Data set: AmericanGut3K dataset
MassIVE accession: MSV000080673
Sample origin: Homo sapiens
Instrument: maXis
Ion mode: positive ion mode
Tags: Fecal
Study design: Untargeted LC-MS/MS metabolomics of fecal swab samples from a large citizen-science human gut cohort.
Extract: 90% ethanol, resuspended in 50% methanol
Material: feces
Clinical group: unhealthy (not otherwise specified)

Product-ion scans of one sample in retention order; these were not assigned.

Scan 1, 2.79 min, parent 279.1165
279.117/999
138.030/411
147.039/267
182.055/254
257.102/248
160.049/217
179.001/204
205.012/168
235.095/155
183.075/133

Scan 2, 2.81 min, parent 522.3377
503.307/999
520.333/929
89.059/517
133.086/495
504.310/236
177.112/226
221.138/64
522.339/54
505.313/50
87.044/40

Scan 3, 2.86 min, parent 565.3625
547.332/999
133.085/578
89.059/572
565.362/402
548.335/262
177.112/238
221.138/69
549.339/57
134.089/43
87.043/42

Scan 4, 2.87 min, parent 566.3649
564.359/999
547.332/618
133.086/360
89.059/355
548.336/146
177.112/135
566.367/51
221.138/41
549.339/37

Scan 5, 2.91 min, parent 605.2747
605.278/999
133.085/113
293.145/76
547.342/59
207.136/46
602.260/42
424.945/41
371.230/31
355.031/30
95.048/29

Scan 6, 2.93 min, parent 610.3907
608.385/999
591.359/452
133.086/330
89.059/313
592.362/132
177.112/126
610.389/66
221.138/35
593.366/31

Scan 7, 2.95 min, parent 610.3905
608.385/999
591.358/430
133.085/278
89.059/251
592.362/107
177.112/103
610.391/67
221.137/33
593.364/30

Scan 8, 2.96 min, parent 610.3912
608.386/999
591.359/428
133.085/280
89.060/273
592.362/134
177.112/124
610.388/83
87.043/31

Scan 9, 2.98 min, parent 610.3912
608.385/999
591.359/405
133.085/324
89.059/298
592.364/121
177.112/104
610.392/79
593.361/34
221.138/32

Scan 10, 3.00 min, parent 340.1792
340.179/999
338.172/30
89.059/27
338.675/15
133.085/15
188.106/14
337.672/11
177.110/8
166.090/7
144.079/6

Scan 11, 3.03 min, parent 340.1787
340.178/999
338.172/59
89.059/34
166.093/12
232.135/11
133.087/11
338.667/11
177.114/9
164.049/9
277.089/7

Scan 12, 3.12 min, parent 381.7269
89.059/999
133.086/612
166.090/453
373.216/369
188.103/341
144.077/266
210.117/256
232.130/234
373.716/188
177.112/154

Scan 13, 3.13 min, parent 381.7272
89.059/999
133.086/913
373.213/461
177.113/457
188.104/441
166.089/389
144.077/365
232.130/329
210.118/243
221.137/181

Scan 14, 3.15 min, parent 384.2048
384.205/999
89.059/110
133.085/88
166.089/67
381.698/63
144.075/53
373.211/48
382.200/45
373.714/40
210.116/35

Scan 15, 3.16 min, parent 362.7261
133.085/999
89.059/818
177.112/566
124.081/372
102.069/333
155.099/288
80.054/149
199.124/125
146.093/122
221.138/111

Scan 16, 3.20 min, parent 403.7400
89.060/999
133.085/775
166.091/580
395.226/544
177.112/421
188.104/416
144.076/328
395.727/233
210.115/215
254.141/210

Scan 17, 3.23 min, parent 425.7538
89.059/999
133.086/603
188.102/491
166.093/418
232.129/381
177.113/373
417.241/361
210.116/333
144.077/331
406.258/181

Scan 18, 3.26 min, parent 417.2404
89.060/999
133.085/817
177.111/381
166.091/349
188.104/307
144.078/295
199.124/246
221.143/190
210.116/186
155.100/130

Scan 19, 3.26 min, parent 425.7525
89.059/999
133.085/859
417.240/728
254.145/575
166.090/558
188.103/527
210.117/523
144.077/368
177.111/300
90.062/264

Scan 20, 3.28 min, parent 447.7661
133.085/999
439.252/905
89.059/811
439.757/500
177.113/419
166.090/390
210.116/375
188.104/368
254.143/308
232.130/248

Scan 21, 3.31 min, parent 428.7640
133.085/999
89.060/881
177.112/749
102.067/298
221.138/291
155.099/166
124.081/165
80.054/163
199.125/125
90.064/102

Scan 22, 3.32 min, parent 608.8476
600.338/999
89.059/840
133.086/698
600.837/671
601.340/425
173.078/208
305.159/208
129.054/195
598.360/169
382.227/165

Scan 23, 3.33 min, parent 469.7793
89.059/999
133.085/897
461.265/593
210.117/409
188.104/406
166.091/357
232.127/332
177.110/291
254.142/289
461.771/286

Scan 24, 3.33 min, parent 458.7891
89.059/999
133.086/718
177.111/372
221.140/326
457.235/265
144.078/159
199.125/151
87.041/104
166.092/102
188.101/92

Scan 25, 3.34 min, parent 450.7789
133.086/999
89.059/609
177.112/360
155.099/222
124.080/204
199.126/184
221.136/175
102.067/106
146.093/101
111.074/86

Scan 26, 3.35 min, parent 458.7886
133.085/999
177.111/705
89.059/642
166.091/218
243.153/194
188.102/174
210.118/151
221.137/147
457.228/136
450.280/123

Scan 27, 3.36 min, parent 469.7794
89.058/999
177.113/803
133.086/615
461.267/449
166.090/316
461.777/259
188.104/256
221.139/241
276.154/232
462.267/181

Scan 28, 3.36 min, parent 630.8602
89.061/999
622.342/934
133.084/679
622.846/542
393.203/457
620.383/451
337.112/372
287.141/366
305.156/340
622.676/340

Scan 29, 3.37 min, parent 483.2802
89.059/999
133.085/522
177.113/447
166.089/231
144.078/155
188.101/120
221.140/105
199.131/95
210.121/93
254.144/92

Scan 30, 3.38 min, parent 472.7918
133.085/999
89.059/856
177.111/820
221.138/318
155.099/218
199.125/208
102.066/137
80.054/136
124.083/111
134.087/82

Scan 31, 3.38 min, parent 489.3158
133.085/999
89.059/787
483.278/531
254.144/381
487.260/266
487.277/247
210.115/241
221.135/236
177.118/215
144.076/194

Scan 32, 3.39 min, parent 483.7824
133.085/999
349.143/629
89.058/599
177.113/500
210.118/410
166.087/331
144.075/319
232.130/262
254.142/223
138.090/219

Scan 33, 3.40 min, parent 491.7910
133.085/999
89.059/621
177.112/404
483.275/311
188.104/256
124.079/194
144.077/186
472.287/163
155.097/152
173.075/139

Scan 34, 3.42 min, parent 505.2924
89.060/999
133.085/721
177.112/574
221.138/539
188.104/280
210.118/238
166.090/217
144.078/139
265.163/137
232.128/130

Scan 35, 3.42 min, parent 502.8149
89.060/999
133.085/713
177.111/480
221.141/372
144.078/304
265.167/224
501.261/209
494.303/199
243.157/194
210.115/151

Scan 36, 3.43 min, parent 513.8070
89.059/999
505.292/960
494.296/833
133.084/786
177.111/694
505.801/581
495.295/536
513.806/478
232.129/396
276.155/379

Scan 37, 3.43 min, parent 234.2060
234.208/999
186.186/186
193.930/62
187.186/61
190.184/48
133.065/46
154.942/43
118.087/38
163.080/30
172.169/30

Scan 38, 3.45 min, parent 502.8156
89.059/999
133.087/799
177.111/426
501.263/174
494.315/135
500.241/125
500.793/122
124.080/120
204.241/102
495.807/102

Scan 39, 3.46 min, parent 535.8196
133.085/999
535.820/857
527.308/730
89.059/614
527.812/427
232.129/403
177.113/330
188.103/289
525.331/282
524.830/277

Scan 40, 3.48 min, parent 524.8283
133.084/999
89.060/772
221.136/422
199.125/368
166.093/356
210.114/279
188.101/273
177.114/241
523.280/238
254.138/164

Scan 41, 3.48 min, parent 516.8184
177.111/999
89.059/931
133.084/773
87.042/249
265.163/222
155.103/179
102.067/165
270.070/163
107.072/145
221.142/140

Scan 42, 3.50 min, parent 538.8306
89.059/999
133.085/800
177.112/256
221.137/216
155.097/201
527.305/125
168.108/121
80.055/105
199.128/88
265.160/84

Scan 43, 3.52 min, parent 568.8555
89.060/999
133.085/795
221.139/574
177.113/357
568.859/295
560.340/223
166.088/206
265.166/180
567.291/180
298.172/155

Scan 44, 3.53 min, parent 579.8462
133.085/999
579.847/770
571.331/478
571.835/456
232.131/384
569.355/285
188.107/278
177.114/250
89.060/220
568.858/205

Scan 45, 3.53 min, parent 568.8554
177.111/999
133.086/960
89.059/815
188.102/357
210.119/350
221.141/334
90.065/300
560.342/277
567.307/261
124.083/199

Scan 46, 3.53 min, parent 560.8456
89.059/999
177.112/909
133.085/759
199.127/448
221.139/417
155.099/372
243.148/202
124.080/164
87.043/145
549.809/126

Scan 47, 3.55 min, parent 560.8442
133.085/999
89.058/695
177.114/609
199.127/568
221.138/489
102.067/264
87.044/239
80.054/165
265.170/129
175.098/117

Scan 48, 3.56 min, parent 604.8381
604.839/999
601.858/353
133.088/344
359.159/316
602.365/242
210.117/182
593.339/179
602.868/167
593.853/120
188.103/118

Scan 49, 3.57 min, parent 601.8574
601.856/999
89.060/843
133.085/799
177.111/656
221.138/462
593.339/323
599.891/285
591.366/258
599.379/258
188.100/241

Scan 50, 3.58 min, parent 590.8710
89.058/999
133.086/607
589.317/447
177.111/426
232.129/329
166.091/281
582.374/199
254.144/187
221.133/169
111.076/151

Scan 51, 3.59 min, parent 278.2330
278.234/999
186.185/222
230.212/171
262.907/61
125.049/56
187.193/55
99.045/50
129.068/48
118.082/47
164.931/45

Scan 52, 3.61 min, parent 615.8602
133.085/999
177.115/479
89.061/300
221.139/255
331.956/193
329.957/182
188.104/171
232.133/168
540.003/168
206.971/154

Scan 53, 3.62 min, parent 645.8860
133.086/999
645.888/652
89.059/530
643.400/461
637.378/431
644.005/404
643.913/389
637.865/378
177.111/305
295.694/214

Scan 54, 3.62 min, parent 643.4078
177.111/999
637.359/941
89.063/934
133.085/868
634.894/827
643.411/786
287.180/508
351.213/483
635.396/459
637.869/442

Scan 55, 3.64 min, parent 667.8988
667.901/999
89.060/544
659.394/375
665.414/278
90.061/267
665.937/253
177.111/225
179.112/222
622.035/222
144.077/208

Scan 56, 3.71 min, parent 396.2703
396.275/999
204.978/130
254.191/125
171.113/101
377.286/95
349.164/92
356.999/92
86.096/89
165.029/89
359.032/89

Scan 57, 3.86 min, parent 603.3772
215.127/999
603.375/353
216.134/222
567.339/194
89.058/169
585.335/169
303.178/147
259.154/141
585.248/135
374.213/92

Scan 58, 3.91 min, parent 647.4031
215.129/999
259.154/262
647.401/214
133.081/179
89.057/177
216.133/177
644.015/164
611.362/117
351.113/106
629.383/106

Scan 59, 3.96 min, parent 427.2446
427.245/999
314.170/100
116.075/84
353.250/82
148.004/72
359.024/68
325.156/66
425.223/66
135.010/60
171.139/60

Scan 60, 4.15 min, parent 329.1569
329.158/999
183.174/138
221.154/105
170.955/102
195.148/102
211.132/102
257.164/102
145.101/88
143.082/85
160.121/85

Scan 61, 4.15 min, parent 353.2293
353.228/999
351.216/86
343.358/83
295.933/67
351.166/66
293.139/64
145.101/61
280.975/59
135.113/58
200.042/56

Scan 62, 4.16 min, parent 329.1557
329.159/999
311.192/155
327.158/113
283.157/95
173.014/89
236.177/83
149.059/80
175.011/80
254.107/77
301.156/77

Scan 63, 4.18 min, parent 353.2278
101.063/999
199.123/999
243.937/999
337.249/943
150.093/860
287.954/860
335.284/832
121.099/777
276.049/777
303.242/722

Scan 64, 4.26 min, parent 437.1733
437.178/999
377.160/206
379.177/183
175.109/151
422.170/128
407.410/118
117.072/115
309.139/108
357.204/105
121.066/98

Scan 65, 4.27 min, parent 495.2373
397.274/999
398.273/260
437.178/110
262.147/104
399.259/77
492.283/75
249.080/69
352.184/69
244.176/67
248.179/67

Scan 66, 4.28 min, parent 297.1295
297.133/999
261.900/183
238.110/135
95.088/123
180.063/123
295.152/109
237.108/103
142.080/94
251.108/94
193.173/83

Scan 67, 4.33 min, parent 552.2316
529.212/999
413.236/495
530.216/318
511.203/309
395.223/245
493.194/215
547.222/171
531.210/153
414.237/147
431.242/147

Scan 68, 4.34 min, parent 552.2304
529.212/999
547.231/548
413.233/463
493.196/203
531.215/192
511.206/185
530.220/182
431.246/152
395.217/127
414.239/114

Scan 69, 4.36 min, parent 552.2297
529.216/999
413.238/456
530.214/399
431.247/369
493.191/303
395.229/277
511.203/255
414.238/246
547.219/235
512.208/156

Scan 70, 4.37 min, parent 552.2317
529.214/999
413.236/856
547.230/336
511.204/266
530.213/258
431.251/224
395.229/194
357.274/158
449.253/121
414.238/108

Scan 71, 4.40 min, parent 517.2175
142.936/999
517.219/516
427.199/103
157.105/83
200.108/83
397.132/80
321.249/78
443.227/78
127.042/75
175.096/75

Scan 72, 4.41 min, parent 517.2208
142.938/999
447.295/246
437.262/96
397.268/94
358.286/88
419.255/80
159.081/74
213.134/68
408.107/66
280.166/65

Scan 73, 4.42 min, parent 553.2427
529.212/999
413.239/569
530.219/452
511.203/420
431.249/293
414.243/292
547.222/284
533.208/232
395.237/216
548.228/200

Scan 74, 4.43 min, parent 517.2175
142.937/999
517.220/792
235.136/204
143.089/187
419.256/152
441.209/132
447.295/118
144.078/115
388.227/109
160.948/106

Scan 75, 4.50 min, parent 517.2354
142.938/999
160.948/205
515.279/172
397.275/137
144.933/93
142.912/75
449.217/71
127.109/68
184.075/68
468.043/68

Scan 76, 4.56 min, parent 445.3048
445.308/999
121.101/154
151.039/125
253.076/125
443.238/125
147.114/115
224.987/112
173.141/109
220.137/106
382.196/106

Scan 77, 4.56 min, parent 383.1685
383.170/999
381.184/297
323.161/180
321.179/153
348.286/132
87.043/130
381.257/127
121.099/125
381.313/109
159.060/97

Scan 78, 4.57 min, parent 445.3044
445.302/999
382.938/174
299.115/144
411.325/131
177.170/127
237.152/121
161.134/114
133.088/111
424.177/111
153.100/107

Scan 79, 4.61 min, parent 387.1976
387.200/999
385.170/104
283.151/86
341.202/73
367.228/48
174.141/46
385.222/43
353.261/40
182.104/38
323.104/32

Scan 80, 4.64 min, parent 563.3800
563.381/999
561.321/250
246.066/80
303.234/75
178.118/73
161.101/71
205.197/71
290.173/68
396.214/68
425.226/68

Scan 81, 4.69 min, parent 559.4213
117.091/999
541.394/634
175.132/416
234.175/305
233.174/245
165.098/204
89.061/180
559.415/176
185.032/171
541.301/157

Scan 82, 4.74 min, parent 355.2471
131.086/999
252.067/803
265.093/694
158.119/651
181.084/651
114.054/629
98.982/586
173.133/586
163.110/521
222.131/521

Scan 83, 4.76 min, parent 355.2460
355.249/999
227.086/154
159.112/108
173.123/100
331.292/91
123.115/88
198.997/80
95.014/71
182.075/71
135.083/68

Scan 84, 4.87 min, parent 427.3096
171.137/999
409.278/164
172.141/98
410.282/53
427.310/41

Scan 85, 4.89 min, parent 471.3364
171.137/999
453.305/163
172.141/120
454.308/63
469.205/61
471.335/30

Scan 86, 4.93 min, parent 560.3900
171.137/999
558.384/370
541.357/165
172.141/106
89.060/52
542.360/47
133.085/46

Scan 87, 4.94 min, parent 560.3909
171.138/999
558.386/358
541.359/170
172.141/121
89.059/57
542.361/54
133.084/41

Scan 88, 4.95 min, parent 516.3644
171.138/999
514.360/183
497.332/172
172.142/97
498.336/52
133.085/40
89.060/37

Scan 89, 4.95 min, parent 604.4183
171.138/999
602.412/635
585.384/202
172.141/118
133.085/72
604.418/66
586.387/56
89.059/53
177.111/34

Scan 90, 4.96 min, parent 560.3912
171.138/999
558.385/358
541.356/171
172.141/105
133.086/57
542.364/56
89.060/53

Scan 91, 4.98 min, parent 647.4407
171.138/999
647.440/175
172.142/115
629.408/108
89.059/91
133.085/54
630.410/41

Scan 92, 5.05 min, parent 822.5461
171.138/999
822.545/539
89.059/164
172.140/164
133.087/112
177.108/104
806.517/67
299.139/46
199.079/45
330.190/45

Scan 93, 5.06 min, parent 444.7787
171.138/999
427.287/529
409.274/144
127.108/126
428.297/108
251.138/105
199.140/79
177.114/74
188.106/74
344.140/73

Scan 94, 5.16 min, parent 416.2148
119.085/999
135.082/149
120.089/144
136.082/61
416.214/42
183.102/39
91.053/39
83.045/33
281.173/33

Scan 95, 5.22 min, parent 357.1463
357.147/999
332.196/105
121.101/84
355.247/82
286.984/72
159.188/59
235.050/57
299.156/55
200.044/53
314.178/53

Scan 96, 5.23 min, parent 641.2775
641.277/999
639.296/294
581.267/201
582.269/159
461.218/148
199.154/123
459.242/99
638.303/87
145.101/79
133.092/72

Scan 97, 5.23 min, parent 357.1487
357.147/999
332.195/177
313.184/120
355.243/107
332.375/82
91.058/76
296.184/67
277.014/63
341.264/63
161.014/61

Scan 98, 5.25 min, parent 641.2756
641.278/999
639.295/307
199.146/251
581.258/209
579.280/88
133.082/87
321.243/76
582.264/75
177.110/73
157.103/70

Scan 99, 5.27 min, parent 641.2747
641.282/999
639.293/547
581.258/200
519.254/142
401.187/127
199.151/117
582.263/115
117.072/90
385.214/85
153.070/83

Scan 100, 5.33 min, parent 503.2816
503.283/999
501.306/139
457.279/81
119.084/54
427.241/54
265.172/51
167.116/46
436.157/45
474.794/43
247.174/40

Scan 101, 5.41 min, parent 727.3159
727.316/999
725.342/488
667.300/345
285.188/234
225.164/231
323.262/197
666.335/189
547.259/179
607.272/179
665.331/166

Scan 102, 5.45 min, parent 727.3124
727.322/999
725.332/555
665.322/182
425.230/170
197.134/140
225.170/140
606.301/140
667.297/127
285.185/120
129.068/112

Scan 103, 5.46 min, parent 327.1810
327.178/999
303.162/125
89.061/107
147.115/104
283.084/92
195.040/83
155.110/78
185.027/75
302.156/75
199.049/72

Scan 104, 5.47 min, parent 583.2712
583.276/999
581.292/709
463.240/280
521.274/143
523.257/117
343.187/91
461.243/84
171.139/64
201.168/63
464.234/53

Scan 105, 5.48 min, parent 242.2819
242.285/999
137.125/119
123.117/65
139.110/62
153.035/54
181.156/54

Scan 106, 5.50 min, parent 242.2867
164.103/999
228.909/892
179.174/749

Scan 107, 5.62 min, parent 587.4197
199.169/999
587.416/120
569.389/119
200.172/110
133.085/59
89.060/46
570.398/32

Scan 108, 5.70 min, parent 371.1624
371.163/999
308.902/65
278.805/61
293.094/59
111.047/56
131.089/56
346.201/56
313.182/50
329.189/50
152.114/48

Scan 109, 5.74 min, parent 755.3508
755.348/999
753.370/699
693.336/403
695.323/303
515.262/261
575.290/191
696.319/189
576.299/181
147.121/179
513.285/164

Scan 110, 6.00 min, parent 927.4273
927.419/999
925.441/927
807.363/272
867.394/246
923.020/177
565.308/175
687.331/172
826.556/172
277.198/157
201.169/149

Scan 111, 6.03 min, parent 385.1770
385.179/999
342.213/97
355.176/82
149.134/55
323.256/55
361.192/55
84.076/53
163.145/50
165.994/50
305.148/50

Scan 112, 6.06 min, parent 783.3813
783.377/999
781.401/770
721.383/298
661.357/176
723.345/129
724.369/125
779.521/116
722.396/102
363.235/97
663.336/97

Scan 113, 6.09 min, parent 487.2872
487.288/999
485.308/114
145.101/108
187.144/75
89.056/62
102.068/62
165.090/60
207.133/60
271.172/58
400.252/58

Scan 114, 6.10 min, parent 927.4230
927.422/999
925.448/164
867.395/158
133.081/86
807.381/77
868.417/75
923.568/72
305.230/69
197.129/64
925.559/64

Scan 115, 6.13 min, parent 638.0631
638.055/999
636.404/576
133.086/541
89.058/457
177.112/429
636.092/399
291.233/397
221.134/365
632.060/356
121.063/280

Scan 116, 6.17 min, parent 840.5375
840.537/999
837.504/100
838.006/75
227.200/40
228.205/33
838.503/30
836.589/28
639.356/21
839.015/17
89.060/15

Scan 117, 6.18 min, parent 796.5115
796.511/999
793.979/92
793.477/88
794.479/35
133.085/26
227.201/23
595.329/19
792.544/18
89.059/15
794.979/14

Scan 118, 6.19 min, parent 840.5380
840.538/999
838.001/48
227.201/40
837.500/39
836.585/30
838.513/28
228.204/27
639.355/24
